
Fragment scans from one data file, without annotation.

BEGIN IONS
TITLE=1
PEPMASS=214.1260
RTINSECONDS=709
57.070 164
71.086 168
102.001 999
214.126 594
END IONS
